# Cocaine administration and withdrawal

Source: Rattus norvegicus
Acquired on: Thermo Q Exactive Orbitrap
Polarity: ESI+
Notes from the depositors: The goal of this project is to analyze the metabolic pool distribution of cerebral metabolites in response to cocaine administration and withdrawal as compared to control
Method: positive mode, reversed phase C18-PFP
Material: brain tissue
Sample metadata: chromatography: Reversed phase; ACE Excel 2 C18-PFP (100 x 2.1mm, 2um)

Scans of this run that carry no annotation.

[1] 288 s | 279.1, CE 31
BIG PEAKS	201.0
SMALL PEAKS	202.1 219.1 279.1

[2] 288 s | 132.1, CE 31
BIG PEAKS	86.1

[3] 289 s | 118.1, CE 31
BIG PEAKS	72.1

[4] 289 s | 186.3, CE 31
BIG PEAKS	110.0 167.1 168.2 169.2
MID-SIZE PEAKS	111.2 123.2 139.2 140.1 149.2 154.0 157.1 159.2 170.0
SMALL PEAKS	85.1 88.1 95.2 97.0 113.2 116.2 121.2 125.1 126.1 127.1 129.2 130.1 131.2 138.2 141.1 142.0 143.0 145.0 150.1 151.1 153.1 155.1 158.2

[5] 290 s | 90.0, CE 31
BIG PEAKS	72.1
MID-SIZE PEAKS	61.4 62.2
SMALL PEAKS	57.0 60.3

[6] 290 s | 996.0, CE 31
BIG PEAKS	965.0 977.3
MID-SIZE PEAKS	817.0 857.5 864.9 873.7 890.3 922.7 931.4 951.7 961.8 965.8 978.4 983.6
SMALL PEAKS	486.2 560.3 598.8 646.5 670.0 782.8 825.7 855.4 863.7 885.6 891.0 907.3 908.1 913.5 946.7 950.5 956.9 958.7 964.2 966.8 975.9 986.4

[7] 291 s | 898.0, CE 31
BIG PEAKS	878.5 879.4
MID-SIZE PEAKS	702.8 767.6 795.5 837.4 861.3 870.5 877.2 880.4 886.9
SMALL PEAKS	542.2 582.4 620.8 654.5 671.3 672.5 712.9 741.0 753.7 766.0 769.4 780.2 820.3 823.5 828.4 835.5 852.4 853.8 854.4 864.4 869.6 871.2 874.7 883.9 888.0

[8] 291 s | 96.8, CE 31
BIG PEAKS	55.2 69.1 79.2
SMALL PEAKS	67.2 78.0

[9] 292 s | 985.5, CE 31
BIG PEAKS	716.6 896.9 918.2 920.6 928.1 965.9 967.5 968.2 970.6
MID-SIZE PEAKS	412.4 600.7 609.3 633.2 663.5 665.9 746.1 782.3 786.4 796.0 820.9 830.0 882.9 911.8 927.1 938.5 940.6 941.4 942.1 953.2 954.7 958.3 960.8 963.6 966.6 975.1 976.2

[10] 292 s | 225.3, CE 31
BIG PEAKS	100.1
SMALL PEAKS	83.2 143.1 197.1

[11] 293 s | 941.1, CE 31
BIG PEAKS	864.0 866.9 921.1 929.8
MID-SIZE PEAKS	690.0 776.5 791.4 843.4 845.1 864.8 878.7 899.3 901.3 903.9 905.5 906.8 909.9 918.8 919.5 922.5 923.6 925.4
SMALL PEAKS	434.8 693.9 786.0 811.8 815.2 861.4 869.6 877.4 883.0 907.9 917.7 926.2 927.0 931.5

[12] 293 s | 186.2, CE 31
BIG PEAKS	57.2 71.1 85.1 110.1 167.1
MID-SIZE PEAKS	168.2 169.0
SMALL PEAKS	83.1 98.3 99.2 111.2 113.1 123.2 125.1 126.1 127.2 129.1 138.0 139.1 140.1 142.9 149.1 151.1 153.2 154.0 155.1 157.1 158.1 159.1 170.3 186.2

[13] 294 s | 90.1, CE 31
BIG PEAKS	72.0
MID-SIZE PEAKS	61.2 62.0
SMALL PEAKS	57.1 60.0 73.1

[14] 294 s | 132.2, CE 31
BIG PEAKS	86.1
SMALL PEAKS	89.0

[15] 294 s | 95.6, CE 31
BIG PEAKS	67.2
SMALL PEAKS	68.2 83.1

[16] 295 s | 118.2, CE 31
BIG PEAKS	72.1

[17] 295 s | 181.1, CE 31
BIG PEAKS	133.1 134.1
MID-SIZE PEAKS	135.1
SMALL PEAKS	148.9 160.9 162.1 163.1

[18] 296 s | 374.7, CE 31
BIG PEAKS	342.0
MID-SIZE PEAKS	359.7
SMALL PEAKS	328.2 343.0 360.8

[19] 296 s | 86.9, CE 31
BIG PEAKS	69.2
SMALL PEAKS	55.2

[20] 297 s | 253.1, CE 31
BIG PEAKS	161.1 189.2 221.1
MID-SIZE PEAKS	133.2 235.2 238.8
SMALL PEAKS	147.2 162.2 179.1 180.1 190.2 193.2 202.1 205.9 207.1 217.2 223.2 224.0 225.1 234.2

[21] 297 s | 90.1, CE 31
BIG PEAKS	72.1
MID-SIZE PEAKS	61.3 62.1
SMALL PEAKS	57.1 58.1 60.0 73.3 90.1

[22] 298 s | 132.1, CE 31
BIG PEAKS	86.1

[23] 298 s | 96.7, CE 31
BIG PEAKS	55.1 69.1 79.1
SMALL PEAKS	67.9 77.1 97.0

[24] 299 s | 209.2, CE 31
BIG PEAKS	194.1 209.1
SMALL PEAKS	195.1

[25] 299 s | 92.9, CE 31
BIG PEAKS	61.1
MID-SIZE PEAKS	59.4 63.2 75.2 86.1
SMALL PEAKS	57.1

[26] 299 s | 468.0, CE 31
BIG PEAKS	421.2 435.3 449.4
MID-SIZE PEAKS	323.2 337.2 353.7 383.3 393.4 413.0 422.5 423.3 424.6 436.2 438.8 439.6 447.0 450.3 454.1 468.4
SMALL PEAKS	235.2 262.1 265.2 329.2 347.0 371.4 397.4 405.0 408.3 410.8 411.5 437.1 440.5 447.9 453.2 457.9 458.9

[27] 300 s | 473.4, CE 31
BIG PEAKS	373.3 398.2 441.2 454.1 455.4
MID-SIZE PEAKS	258.3 296.4 328.2 331.5 339.4 342.2 379.4 383.5 385.6 387.2 388.4 401.4 411.2 413.0 414.4 416.5 417.4 418.2 422.2 427.1 428.4 431.3 432.4 437.3 440.1 442.9 445.3 450.8 456.6 464.9 473.7

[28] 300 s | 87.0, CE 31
BIG PEAKS	69.2
MID-SIZE PEAKS	55.1
SMALL PEAKS	57.1

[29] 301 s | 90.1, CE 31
BIG PEAKS	72.1
MID-SIZE PEAKS	61.4 62.0
SMALL PEAKS	57.2 58.3 60.5 90.2

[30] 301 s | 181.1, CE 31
BIG PEAKS	133.2 134.1
MID-SIZE PEAKS	135.1
SMALL PEAKS	132.3 149.0 161.0 162.0 163.1

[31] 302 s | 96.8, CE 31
BIG PEAKS	55.2 69.1 79.1
SMALL PEAKS	57.1 67.1 68.2 80.9 96.9

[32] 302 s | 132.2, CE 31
BIG PEAKS	86.2

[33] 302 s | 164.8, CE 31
BIG PEAKS	133.0
SMALL PEAKS	132.0 134.0

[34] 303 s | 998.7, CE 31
BIG PEAKS	814.6 835.8 944.8 946.3 953.9 955.7 965.6 979.6 981.0 983.0 987.9
MID-SIZE PEAKS	303.1 377.3 483.4 545.5 642.7 663.1 713.9 721.6 746.4 755.4 770.6 785.7 790.5 878.8 924.2 938.7 951.0 962.8 977.7 982.3 985.5 988.7 995.5 997.1 998.8

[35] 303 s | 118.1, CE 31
BIG PEAKS	72.1

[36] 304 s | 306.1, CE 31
BIG PEAKS	288.9
SMALL PEAKS	145.1 216.8 271.2

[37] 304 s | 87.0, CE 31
BIG PEAKS	55.1 69.1
SMALL PEAKS	57.1 87.2

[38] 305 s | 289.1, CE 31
BIG PEAKS	270.2
MID-SIZE PEAKS	271.2
SMALL PEAKS	100.2 118.1 144.1 145.1 243.1

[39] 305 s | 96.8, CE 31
BIG PEAKS	55.1 69.2
MID-SIZE PEAKS	79.1
SMALL PEAKS	67.1 68.0

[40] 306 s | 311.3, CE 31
BIG PEAKS	278.2 279.1 293.2 311.3
MID-SIZE PEAKS	167.1 237.9 251.1 265.2 266.2 267.2 281.2 283.1 292.2 294.2 301.5 307.1
SMALL PEAKS	149.1 181.2 194.1 197.2 199.2 211.2 221.5 235.4 237.1 240.5 247.2 248.1 249.2 254.1 255.3 264.0 271.0 275.4 280.2 302.8
